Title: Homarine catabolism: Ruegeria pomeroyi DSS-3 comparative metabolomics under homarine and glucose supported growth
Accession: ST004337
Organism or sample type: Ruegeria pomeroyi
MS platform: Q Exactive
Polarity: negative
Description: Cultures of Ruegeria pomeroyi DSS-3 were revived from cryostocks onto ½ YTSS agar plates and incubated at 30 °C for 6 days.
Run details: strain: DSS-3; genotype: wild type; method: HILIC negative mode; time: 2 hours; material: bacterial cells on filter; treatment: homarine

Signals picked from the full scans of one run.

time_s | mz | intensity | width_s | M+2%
611 | 182.043 | 1.4e5 | 6 | -
611 | 214.081 | 1.3e5 | 5 | -
611 | 364.890 | 8.9e4 | 9 | -
611 | 143.070 | 4.7e4 | 12 | -
611 | 268.901 | 4.7e4 | 12 | -
612 | 215.074 | 1.5e5 | 187 | -
612 | 283.637 | 4.4e4 | 88 | -
612 | 82.960 | 3.9e4 | 18 | -
612 | 93.033 | 1.4e5 | 55 | -
612 | 61.016 | 5.6e4 | 7 | -
612 | 110.024 | 3.4e4 | 7 | -
613 | 129.018 | 2.3e5 | 15 | -
613 | 210.059 | 1.4e5 | 19 | -
613 | 214.080 | 1.3e5 | 17 | -
614 | 61.015 | 7.1e4 | 21 | -
615 | 157.036 | 5.8e4 | 9 | -
615 | 190.073 | 4.4e4 | 12 | -
616 | 96.055 | 4.7e4 | 14 | -
616 | 103.039 | 4.3e4 | 7 | -
617 | 90.970 | 1.6e5 | 11 | -
617 | 171.138 | 4.7e4 | 35 | -
617 | 115.005 | 4.6e4 | 19 | -
618 | 227.201 | 4.6e4 | 51 | -
619 | 136.862 | 3.2e5 | 4 | -
619 | 82.040 | 2.2e5 | 11 | -
619 | 122.035 | 1.9e5 | 5 | -
619 | 72.992 | 1.9e5 | 4 | -
619 | 171.067 | 1.9e5 | 10 | -
619 | 150.066 | 1.7e5 | 10 | -
619 | 147.067 | 1.6e5 | 5 | -
619 | 95.024 | 1.6e5 | 9 | -
619 | 92.927 | 1.4e5 | 4 | -
619 | 124.051 | 1.4e5 | 25 | -
619 | 114.018 | 1.4e5 | 10 | -
619 | 125.035 | 1.4e5 | 4 | -
619 | 123.901 | 1.3e5 | 94 | -
619 | 96.008 | 1.3e5 | 7 | -
619 | 111.055 | 1.1e5 | 18 | -
619 | 111.019 | 9.7e4 | 9 | -
619 | 92.049 | 9.5e4 | 38 | -
619 | 113.035 | 7.1e4 | 16 | -
619 | 225.089 | 7.0e4 | 8 | -
619 | 112.039 | 6.8e4 | 9 | -
619 | 134.071 | 6.8e4 | 18 | -
619 | 152.046 | 6.2e4 | 26 | -
619 | 172.062 | 6.2e4 | 13 | -
619 | 166.061 | 5.4e4 | 7 | -
619 | 69.008 | 5.3e4 | 9 | -
619 | 110.043 | 5.1e4 | 12 | -
619 | 115.005 | 5.0e4 | 15 | -
619 | 202.073 | 4.8e4 | 35 | -
619 | 139.050 | 4.6e4 | 9 | -
619 | 228.069 | 4.5e4 | 6 | -
619 | 133.040 | 4.5e4 | 10 | -
619 | 166.050 | 4.4e4 | 4 | -
619 | 129.029 | 4.4e4 | 8 | -
619 | 101.034 | 4.3e4 | 9 | -
619 | 127.050 | 4.1e4 | 12 | -
620 | 146.035 | 4.7e4 | 19 | -
620 | 82.048 | 4.5e4 | 9 | -
621 | 96.976 | 3.6e5 | 16 | -
621 | 61.016 | 6.9e4 | 8 | -
621 | 300.904 | 5.5e4 | 41 | -
622 | 95.975 | 1.5e5 | 44 | -
622 | 61.026 | 5.0e4 | 25 | -
622 | 89.013 | 3.8e4 | 9 | -
622 | 185.082 | 3.5e4 | 16 | -
623 | 115.003 | 3.8e5 | 11 | -
627 | 214.080 | 1.3e5 | 73 | -
627 | 166.957 | 5.5e4 | 56 | -
627 | 167.057 | 3.9e4 | 51 | -
629 | 76.990 | 3.4e4 | 6 | -
630 | 65.013 | 2.5e5 | 8 | -
630 | 71.013 | 1.0e5 | 24 | -
630 | 125.899 | 5.7e4 | 24 | -
630 | 154.086 | 3.5e4 | 7 | -
631 | 96.976 | 3.4e5 | 12 | -
631 | 239.140 | 6.6e4 | 26 | -
631 | 165.040 | 4.2e4 | 51 | -
632 | 201.077 | 4.0e4 | 12 | -
633 | 118.050 | 9.8e4 | 10 | -
633 | 301.998 | 4.9e4 | 7 | -
633 | 168.024 | 3.4e4 | 6 | -
633 | 136.936 | 3.3e4 | 20 | -
634 | 130.027 | 5.8e4 | 13 | -
634 | 61.014 | 4.4e4 | 8 | -
634 | 79.956 | 4.2e4 | 11 | -
634 | 127.025 | 3.7e4 | 13 | -
635 | 103.039 | 3.4e4 | 24 | -
636 | 96.976 | 3.3e5 | 4 | -
636 | 313.931 | 7.1e4 | 59 | -
636 | 61.004 | 4.7e4 | 8 | -
638 | 226.858 | 4.7e4 | 59 | -
638 | 108.995 | 3.9e4 | 7 | -
638 | 189.087 | 3.5e4 | 5 | -
639 | 119.060 | 3.8e4 | 9 | -
640 | 120.056 | 2.5e5 | 4 | -
640 | 136.051 | 2.0e5 | 4 | -
640 | 163.062 | 2.0e5 | 5 | -
640 | 136.862 | 1.7e5 | 5 | -
640 | 118.040 | 1.7e5 | 5 | -
640 | 122.035 | 1.7e5 | 4 | -
640 | 131.035 | 1.5e5 | 6 | -
640 | 123.055 | 1.4e5 | 61 | -
640 | 157.051 | 1.4e5 | 4 | -
640 | 95.024 | 1.4e5 | 6 | -
640 | 147.067 | 1.3e5 | 8 | -
640 | 99.019 | 1.2e5 | 12 | -
640 | 159.067 | 1.2e5 | 5 | -
640 | 108.019 | 1.1e5 | 5 | -
640 | 162.067 | 1.1e5 | 4 | -
640 | 189.077 | 1.1e5 | 4 | -
640 | 90.009 | 9.7e4 | 7 | -
640 | 144.056 | 8.0e4 | 5 | -
640 | 177.077 | 7.9e4 | 4 | -
640 | 93.008 | 6.7e4 | 3 | -
640 | 117.091 | 6.4e4 | 20 | -
640 | 119.024 | 6.0e4 | 7 | -
640 | 87.019 | 5.4e4 | 44 | -
640 | 172.062 | 5.3e4 | 7 | -
640 | 61.016 | 5.0e4 | 14 | -
640 | 135.055 | 4.9e4 | 35 | -
640 | 84.019 | 4.7e4 | 23 | -
640 | 190.073 | 4.4e4 | 17 | -
640 | 129.029 | 4.0e4 | 24 | -
640 | 139.050 | 3.7e4 | 17 | -
640 | 165.077 | 3.6e4 | 7 | -
640 | 123.019 | 3.5e4 | 31 | -
640 | 168.049 | 3.3e4 | 8 | -
640 | 221.154 | 4.3e4 | 58 | -
640 | 292.192 | 3.5e4 | 15 | -
642 | 214.081 | 1.4e5 | 32 | -
642 | 162.959 | 1.1e5 | 49 | -
643 | 222.915 | 4.8e4 | 43 | -
644 | 194.939 | 1.7e5 | 56 | -
644 | 234.932 | 7.1e4 | 29 | -
644 | 61.026 | 4.5e4 | 16 | -
644 | 193.014 | 3.8e4 | 8 | -
645 | 180.957 | 9.0e4 | 49 | -
645 | 322.886 | 3.6e4 | 5 | -
646 | 116.927 | 2.2e5 | 55 | -
648 | 80.964 | 3.7e5 | 9 | -
648 | 246.930 | 7.3e4 | 28 | -
648 | 134.972 | 5.4e4 | 18 | -
648 | 294.904 | 4.8e4 | 10 | -
649 | 310.902 | 1.6e5 | 57 | 24
649 | 119.024 | 3.4e4 | 14 | -
649 | 235.121 | 6.9e4 | 72 | -
649 | 82.048 | 3.9e4 | 20 | -
650 | 292.892 | 1.5e5 | 42 | -
650 | 228.932 | 7.3e4 | 45 | -
650 | 188.939 | 6.7e4 | 54 | -
650 | 237.061 | 5.0e4 | 14 | -
650 | 161.082 | 3.8e4 | 16 | -
652 | 194.905 | 1.3e5 | 40 | -
652 | 134.035 | 1.3e5 | 7 | -
652 | 122.966 | 8.4e4 | 55 | -
652 | 156.943 | 9.6e4 | 60 | -
652 | 144.975 | 5.0e4 | 54 | -
652 | 114.901 | 3.9e4 | 14 | -
653 | 177.077 | 8.8e4 | 9 | -
653 | 133.040 | 4.9e4 | 16 | -
653 | 216.921 | 4.3e4 | 51 | -
653 | 94.029 | 3.5e4 | 18 | -
654 | 205.159 | 1.1e5 | 230 | -
654 | 175.062 | 9.5e4 | 16 | -
654 | 146.024 | 4.3e4 | 37 | -
655 | 140.965 | 9.0e4 | 31 | -
655 | 134.960 | 5.8e4 | 60 | -
655 | 190.073 | 5.3e4 | 14 | -
655 | 116.024 | 4.3e4 | 26 | -
655 | 203.093 | 3.4e4 | 11 | -
656 | 108.995 | 3.8e4 | 19 | -
656 | 128.009 | 3.7e4 | 5 | -
657 | 80.964 | 3.5e5 | 12 | -
657 | 191.056 | 1.8e5 | 10 | -
657 | 174.961 | 7.0e4 | 55 | -
657 | 199.170 | 5.8e4 | 103 | -
657 | 61.026 | 4.6e4 | 8 | -
657 | 212.937 | 4.2e4 | 19 | -
657 | 164.082 | 3.4e4 | 17 | -
658 | 186.040 | 7.9e4 | 17 | -
658 | 107.037 | 4.4e4 | 20 | -
658 | 195.051 | 3.7e4 | 17 | -
659 | 170.045 | 6.5e4 | 10 | -
659 | 204.913 | 4.8e4 | 45 | -
659 | 105.935 | 3.9e4 | 16 | -
659 | 76.990 | 3.9e4 | 13 | -
660 | 114.055 | 3.7e4 | 10 | -
661 | 234.921 | 5.9e4 | 49 | -
661 | 310.102 | 5.2e4 | 9 | -
661 | 61.009 | 4.0e4 | 6 | -
661 | 225.089 | 3.9e4 | 6 | -
661 | 150.030 | 3.7e4 | 7 | -
662 | 96.976 | 3.7e5 | 32 | -
662 | 98.966 | 1.2e5 | 33 | -
662 | 149.046 | 6.8e4 | 28 | -
662 | 116.034 | 4.8e4 | 40 | -
662 | 152.046 | 4.6e4 | 16 | -
662 | 164.046 | 4.5e4 | 15 | -
662 | 72.992 | 3.9e4 | 15 | -
663 | 98.060 | 2.2e5 | 13 | -
663 | 173.045 | 1.4e5 | 11 | -
663 | 208.022 | 5.1e4 | 10 | -
663 | 88.039 | 4.7e4 | 17 | -
663 | 185.082 | 4.4e4 | 23 | -
663 | 200.094 | 4.3e4 | 16 | -
664 | 75.993 | 4.3e4 | 8 | -
667 | 65.013 | 3.2e5 | 4 | -
667 | 66.009 | 1.6e5 | 16 | -
667 | 122.035 | 1.4e5 | 5 | -
667 | 137.035 | 1.0e5 | 5 | -
667 | 108.019 | 9.9e4 | 21 | -
667 | 97.039 | 9.1e4 | 38 | -
667 | 113.035 | 5.9e4 | 28 | -
667 | 115.006 | 5.9e4 | 62 | -
667 | 226.854 | 5.3e4 | 21 | -
667 | 61.004 | 4.6e4 | 26 | -
668 | 273.008 | 5.1e4 | 18 | -
669 | 91.058 | 2.9e5 | 12 | -
669 | 225.034 | 7.3e4 | 14 | -
669 | 61.026 | 5.3e4 | 34 | -
669 | 227.201 | 4.2e4 | 24 | -
670 | 61.014 | 5.1e4 | 31 | -
670 | 341.109 | 4.0e4 | 8 | -
671 | 229.044 | 6.1e4 | 15 | -
671 | 183.017 | 5.0e4 | 13 | -
671 | 115.002 | 4.4e4 | 17 | -
671 | 89.013 | 4.2e4 | 17 | -
672 | 115.075 | 1.4e5 | 76 | -
672 | 141.001 | 7.8e4 | 40 | -
672 | 335.083 | 4.5e4 | 11 | -
672 | 239.140 | 4.2e4 | 21 | -
673 | 397.004 | 1.7e5 | 12 | -
673 | 89.023 | 5.6e4 | 80 | -
673 | 357.077 | 4.8e4 | 10 | -
673 | 201.019 | 4.8e4 | 16 | -
673 | 164.082 | 4.3e4 | 6 | -
673 | 335.095 | 8.6e4 | 13 | -
673 | 146.058 | 7.5e4 | 10 | -
673 | 144.056 | 7.3e4 | 30 | -
673 | 146.035 | 6.9e4 | 7 | -
673 | 341.009 | 6.8e4 | 17 | -
673 | 93.008 | 6.4e4 | 16 | -
673 | 185.041 | 5.8e4 | 17 | -
673 | 329.087 | 4.6e4 | 6 | -
674 | 108.056 | 5.6e4 | 46 | -
674 | 168.014 | 5.1e4 | 20 | -
674 | 160.051 | 3.7e4 | 9 | -
675 | 353.060 | 1.2e5 | 23 | -
675 | 346.056 | 9.3e4 | 9 | -
675 | 321.024 | 9.2e4 | 11 | -
675 | 101.071 | 6.2e4 | 9 | -
675 | 481.165 | 5.9e4 | 6 | -
675 | 84.019 | 5.3e4 | 6 | -
675 | 198.078 | 5.2e4 | 8 | -
675 | 129.055 | 4.8e4 | 86 | -
675 | 459.170 | 3.7e4 | 7 | -
675 | 131.045 | 3.6e4 | 14 | -
675 | 429.018 | 3.5e4 | 6 | -
676 | 519.092 | 6.2e4 | 11 | -
676 | 134.071 | 4.4e4 | 16 | -
676 | 353.047 | 4.2e4 | 9 | -
677 | 96.984 | 1.2e5 | 141 | -
677 | 207.036 | 1.1e5 | 18 | -
677 | 172.062 | 6.1e4 | 9 | -
677 | 138.019 | 5.9e4 | 22 | -
677 | 202.073 | 5.3e4 | 20 | -
677 | 210.078 | 4.5e4 | 11 | -
677 | 132.019 | 3.5e4 | 5 | -
677 | 116.024 | 3.4e4 | 4 | -
680 | 61.003 | 7.3e4 | 10 | -
681 | 77.968 | 9.8e4 | 136 | -
681 | 373.023 | 9.4e4 | 13 | -
681 | 350.044 | 4.7e4 | 15 | -
681 | 221.154 | 3.9e4 | 12 | -
681 | 113.034 | 3.6e4 | 8 | -
682 | 96.976 | 3.7e5 | 13 | -
682 | 662.102 | 1.5e5 | 16 | -
682 | 540.054 | 4.5e4 | 7 | -
684 | 233.924 | 8.4e4 | 11 | -
684 | 234.921 | 5.1e4 | 10 | -
684 | 122.966 | 4.3e4 | 11 | -
684 | 75.993 | 3.9e4 | 10 | -
685 | 310.902 | 1.7e5 | 12 | -
685 | 194.939 | 1.4e5 | 11 | -
685 | 292.892 | 1.3e5 | 10 | -
685 | 156.943 | 1.0e5 | 18 | -
685 | 180.957 | 6.5e4 | 8 | -
685 | 165.077 | 4.4e4 | 42 | -
686 | 174.954 | 2.7e5 | 17 | -
686 | 140.965 | 9.0e4 | 10 | -
686 | 218.963 | 3.3e4 | 7 | -
687 | 155.946 | 1.4e5 | 14 | -
687 | 234.932 | 5.1e4 | 7 | -
688 | 313.931 | 7.6e4 | 11 | -
688 | 226.018 | 7.4e4 | 12 | -
689 | 98.948 | 2.5e5 | 95 | -
689 | 235.953 | 1.0e5 | 23 | -
689 | 215.068 | 5.6e4 | 21 | -
690 | 134.045 | 8.7e4 | 12 | -
690 | 341.993 | 7.1e4 | 8 | -
690 | 65.013 | 3.5e5 | 4 | -
690 | 92.024 | 2.6e5 | 9 | -
690 | 82.029 | 2.6e5 | 79 | -
690 | 136.051 | 2.5e5 | 4 | -
690 | 163.062 | 2.2e5 | 4 | -
690 | 66.009 | 1.6e5 | 7 | -
690 | 138.066 | 1.1e5 | 41 | -
690 | 137.035 | 8.4e4 | 9 | -
690 | 111.019 | 8.1e4 | 8 | -
690 | 121.040 | 7.9e4 | 11 | -
690 | 189.077 | 6.9e4 | 15 | -
690 | 108.039 | 5.0e4 | 6 | -
690 | 164.046 | 4.9e4 | 6 | -
690 | 129.055 | 3.9e4 | 7 | -
691 | 208.020 | 1.1e5 | 8 | -
693 | 188.056 | 2.7e5 | 11 | -
693 | 61.016 | 1.2e5 | 22 | -
693 | 359.045 | 9.6e4 | 19 | -
693 | 321.012 | 7.6e4 | 24 | -
693 | 68.995 | 4.9e4 | 6 | -
694 | 91.021 | 1.4e5 | 135 | -
695 | 61.009 | 5.6e4 | 21 | -
695 | 157.011 | 4.3e4 | 6 | -
696 | 506.084 | 9.3e4 | 14 | -
696 | 129.091 | 7.5e4 | 11 | -
696 | 322.008 | 5.2e4 | 7 | -
697 | 92.024 | 2.3e5 | 4 | -
697 | 65.997 | 1.5e5 | 9 | -
697 | 61.036 | 1.3e5 | 16 | -
697 | 161.045 | 8.8e4 | 68 | -
697 | 72.008 | 6.4e4 | 16 | -
697 | 103.039 | 5.8e4 | 10 | -
698 | 87.019 | 5.4e4 | 21 | -
699 | 331.055 | 1.5e5 | 12 | -
699 | 484.102 | 8.9e4 | 9 | -
699 | 353.037 | 8.6e4 | 7 | -
699 | 110.984 | 7.3e4 | 14 | -
699 | 198.078 | 3.7e4 | 6 | -
700 | 61.026 | 6.9e4 | 17 | -
701 | 397.988 | 1.9e5 | 25 | -
701 | 337.051 | 1.7e5 | 21 | -
701 | 214.080 | 1.3e5 | 134 | -
701 | 78.966 | 9.9e4 | 100 | -
702 | 315.069 | 3.5e5 | 15 | -
702 | 147.042 | 2.4e5 | 13 | -
702 | 181.013 | 1.6e5 | 9 | -
702 | 61.027 | 8.2e4 | 18 | -
702 | 353.027 | 6.8e4 | 15 | -
702 | 146.012 | 5.8e4 | 9 | -
702 | 191.056 | 5.4e4 | 6 | -
703 | 177.077 | 8.5e4 | 21 | -
703 | 68.995 | 7.5e4 | 11 | -
704 | 61.115 | 2.5e5 | 21 | -
704 | 316.084 | 1.7e5 | 15 | -
704 | 100.039 | 9.7e4 | 16 | -
704 | 226.852 | 8.1e4 | 14 | -
704 | 145.589 | 7.0e4 | 10 | -
704 | 61.014 | 6.6e4 | 23 | -
704 | 171.138 | 6.5e4 | 22 | -
704 | 487.346 | 5.6e4 | 13 | -
704 | 293.099 | 2.8e5 | 11 | -
704 | 129.018 | 1.3e5 | 15 | -
704 | 144.056 | 9.1e4 | 16 | -
704 | 85.028 | 8.9e4 | 25 | -
704 | 184.001 | 7.7e4 | 21 | -
704 | 487.363 | 7.4e4 | 11 | -
704 | 484.118 | 7.0e4 | 8 | -
704 | 173.046 | 5.9e4 | 16 | -
704 | 123.893 | 5.1e4 | 5 | -
705 | 186.025 | 2.1e5 | 13 | -
705 | 169.030 | 6.2e4 | 12 | -
705 | 669.236 | 5.6e4 | 7 | -
706 | 499.199 | 2.4e5 | 9 | -
706 | 331.046 | 1.1e5 | 16 | -
706 | 296.038 | 8.8e4 | 13 | -
707 | 87.044 | 1.4e5 | 214 | -
707 | 202.003 | 8.2e4 | 22 | -
707 | 134.864 | 6.5e4 | 25 | -
707 | 226.849 | 6.5e4 | 9 | -
707 | 61.010 | 4.1e4 | 5 | -
708 | 68.013 | 3.2e5 | 10 | -
708 | 92.024 | 3.0e5 | 4 | -
708 | 163.062 | 2.2e5 | 7 | -
708 | 122.035 | 2.0e5 | 7 | -
708 | 150.066 | 1.8e5 | 8 | -
708 | 110.035 | 1.7e5 | 17 | -
708 | 98.024 | 1.5e5 | 51 | -
708 | 107.043 | 1.5e5 | 5 | -
708 | 157.051 | 1.5e5 | 14 | -
708 | 111.055 | 1.4e5 | 18 | -
708 | 133.051 | 1.3e5 | 15 | -
708 | 175.062 | 1.1e5 | 21 | -
708 | 125.035 | 1.0e5 | 8 | -
708 | 121.040 | 8.0e4 | 12 | -
708 | 137.035 | 7.9e4 | 13 | -
708 | 217.083 | 6.7e4 | 8 | -
708 | 173.082 | 6.5e4 | 10 | -
708 | 191.056 | 5.4e4 | 8 | -
